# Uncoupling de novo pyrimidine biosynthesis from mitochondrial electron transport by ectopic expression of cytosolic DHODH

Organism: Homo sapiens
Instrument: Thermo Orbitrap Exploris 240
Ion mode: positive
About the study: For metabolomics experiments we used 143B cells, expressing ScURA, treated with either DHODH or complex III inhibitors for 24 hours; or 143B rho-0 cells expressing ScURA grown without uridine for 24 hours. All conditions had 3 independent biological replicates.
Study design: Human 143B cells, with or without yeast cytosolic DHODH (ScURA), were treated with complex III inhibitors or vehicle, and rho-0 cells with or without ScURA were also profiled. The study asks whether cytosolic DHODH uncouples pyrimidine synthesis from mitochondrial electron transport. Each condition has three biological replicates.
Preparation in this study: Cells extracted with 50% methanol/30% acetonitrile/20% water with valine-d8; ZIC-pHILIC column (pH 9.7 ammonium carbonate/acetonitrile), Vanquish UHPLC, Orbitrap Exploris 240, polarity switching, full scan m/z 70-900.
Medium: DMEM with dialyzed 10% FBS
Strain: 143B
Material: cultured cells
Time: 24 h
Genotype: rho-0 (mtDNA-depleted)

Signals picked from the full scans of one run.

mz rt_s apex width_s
213.095 763 5.8e4 16
314.944 764 9.1e4 185
104.071 767 1.1e6 116
137.071 769 1.2e5 6
275.913 769 1.1e5 113
117.960 769 7.6e4 9
97.040 769 5.6e4 45
212.089 771 9.7e4 46
408.855 773 1.1e5 157
102.128 774 8.8e4 449
410.850 775 5.3e4 142
374.906 776 1.9e5 157
588.827 776 1.0e5 144
273.955 776 9.8e4 158
408.893 776 6.4e4 151
353.939 777 1.3e5 155
714.810 777 5.1e4 11
240.143 783 1.1e5 30
552.845 784 1.1e5 138
212.088 784 7.1e4 45
290.944 785 8.2e4 160
742.809 785 6.7e4 96
217.998 785 5.9e4 122
240.144 786 1.1e5 25
394.891 787 6.0e4 143
409.853 788 1.2e5 155
273.917 790 1.2e5 183
585.817 791 9.1e4 129
566.845 792 1.5e5 145
411.918 792 7.7e4 122
240.143 793 1.2e5 9
431.909 794 1.2e5 153
224.113 794 6.6e4 88
213.095 796 7.2e4 32
296.971 797 7.4e4 170
184.181 797 4.9e4 190
415.931 798 9.1e4 138
584.819 798 1.1e5 133
529.903 798 5.5e4 53
551.870 798 5.2e4 107
552.857 799 1.1e5 109
193.998 800 1.0e6 40
123.040 800 1.8e5 291
393.920 800 9.6e4 124
214.927 800 7.2e4 159
550.869 801 2.4e5 144
240.144 801 1.1e5 6
390.891 801 6.5e4 158
397.993 802 1.0e5 140
414.862 802 8.6e4 132
222.029 802 7.5e4 140
212.089 802 6.5e4 23
280.994 803 4.0e5 171
283.175 805 8.6e4 833
193.998 806 9.9e5 5
369.962 806 6.5e4 118
704.863 807 3.3e5 113
880.827 808 7.1e4 99
240.143 809 1.2e5 16
212.090 809 8.3e4 6
176.967 809 7.3e4 6
425.881 809 6.8e4 144
530.904 810 5.0e4 123
259.966 812 1.1e5 159
428.276 812 8.1e4 195
392.915 813 2.0e5 151
354.939 813 1.4e5 140
158.961 813 1.5e5 145
285.200 814 8.7e4 163
606.801 814 8.3e4 123
177.975 815 8.8e4 138
178.975 816 9.9e4 148
286.213 818 5.3e4 198
339.264 819 3.6e5 242
284.197 820 5.3e5 187
396.887 820 2.2e5 162
274.915 820 6.7e4 170
257.978 821 3.4e5 166
239.967 821 2.0e5 167
295.937 822 6.4e4 166
388.181 823 6.1e4 135
726.847 824 3.0e5 133
212.088 824 6.4e4 16
193.998 827 1.1e6 38
315.942 827 1.8e5 171
212.099 827 1.5e5 4
240.143 827 9.9e4 17
107.070 827 6.5e4 244
550.881 828 1.0e6 154
572.850 828 1.5e5 149
139.123 829 1.7e5 511
299.258 829 8.0e4 359
376.893 829 7.5e4 122
213.095 829 6.3e4 36
212.089 829 6.3e4 32
255.232 830 5.9e4 196
235.966 831 2.1e5 142
340.268 831 8.0e4 243
85.076 831 7.4e4 3
431.835 831 5.5e4 143
412.864 833 1.1e5 161
607.799 834 5.9e4 130
220.935 837 9.2e5 10
430.837 837 9.9e4 166
176.976 837 6.2e4 114
376.921 838 5.5e4 129
212.090 839 6.6e4 16
176.966 839 5.5e4 37
240.144 840 1.3e5 8
375.921 840 6.1e4 74
748.830 843 2.4e5 90
594.832 843 9.6e4 42
259.975 843 6.0e4 144
212.102 843 5.8e4 16
176.967 843 5.6e4 21
175.133 843 5.1e4 166
398.875 843 1.0e5 85
574.839 844 7.2e4 84
412.873 844 7.1e4 162
213.095 844 5.6e4 12
240.152 845 5.8e4 205
610.810 846 6.1e4 138
279.960 847 7.9e4 64
596.821 847 5.3e4 33
572.863 849 6.5e5 91
257.948 849 8.0e4 50
236.909 849 7.8e4 55
770.811 850 1.5e5 22
212.098 850 1.5e5 5
302.976 851 1.6e5 137
277.927 851 1.0e5 206
418.869 851 8.4e4 43
452.819 852 6.1e4 38
434.846 852 6.1e4 32
594.845 853 4.4e5 18
792.793 853 1.2e5 9
420.857 853 8.7e4 29
301.942 853 8.0e4 16
616.814 853 6.1e4 17
438.855 853 5.7e4 31
418.881 854 1.1e6 11
616.827 854 3.8e5 9
294.865 854 8.1e4 21
258.891 854 7.1e4 12
340.894 854 6.6e4 10
280.914 854 6.3e4 12
298.875 854 6.0e4 7
481.877 854 5.7e4 9
638.810 855 2.9e5 7
480.843 855 8.0e4 7
814.775 855 8.0e4 9
316.847 855 6.6e4 9
836.757 855 5.6e4 7
362.876 855 5.2e4 8
478.810 855 5.1e4 8
282.897 855 5.1e4 10
440.863 856 8.8e5 7
462.845 856 7.2e5 7
660.792 856 2.3e5 7
682.774 856 2.2e5 5
328.197 856 1.8e5 428
502.825 856 7.7e4 7
300.908 856 6.6e4 9
164.930 856 5.1e4 9
484.827 857 3.4e5 6
546.827 857 2.4e5 6
630.810 857 1.2e5 6
322.890 857 1.2e5 8
282.910 857 1.2e5 8
766.755 857 9.2e4 6
652.793 857 8.3e4 6
344.872 857 7.3e4 8
506.809 857 7.2e4 7
714.792 857 6.5e4 6
338.867 857 4.9e4 8
524.820 857 4.9e4 5
286.881 858 1.0e6 7
326.874 858 5.4e5 8
370.863 858 3.2e5 8
348.881 858 3.1e5 8
568.809 858 1.6e5 7
304.892 858 1.5e5 9
578.847 858 1.5e5 9
590.792 858 1.4e5 6
736.774 858 9.1e4 6
798.775 858 6.4e4 4
410.856 858 5.9e4 7
292.908 858 5.9e4 10
820.757 858 5.8e4 4
494.826 858 5.7e4 7
392.845 859 3.0e5 7
538.828 859 2.5e5 7
454.846 859 2.4e5 7
432.864 859 1.9e5 7
516.846 859 1.9e5 8
684.811 859 1.8e5 8
494.864 859 1.4e5 8
622.811 859 1.2e5 9
600.829 859 1.0e5 8
432.838 859 9.9e4 10
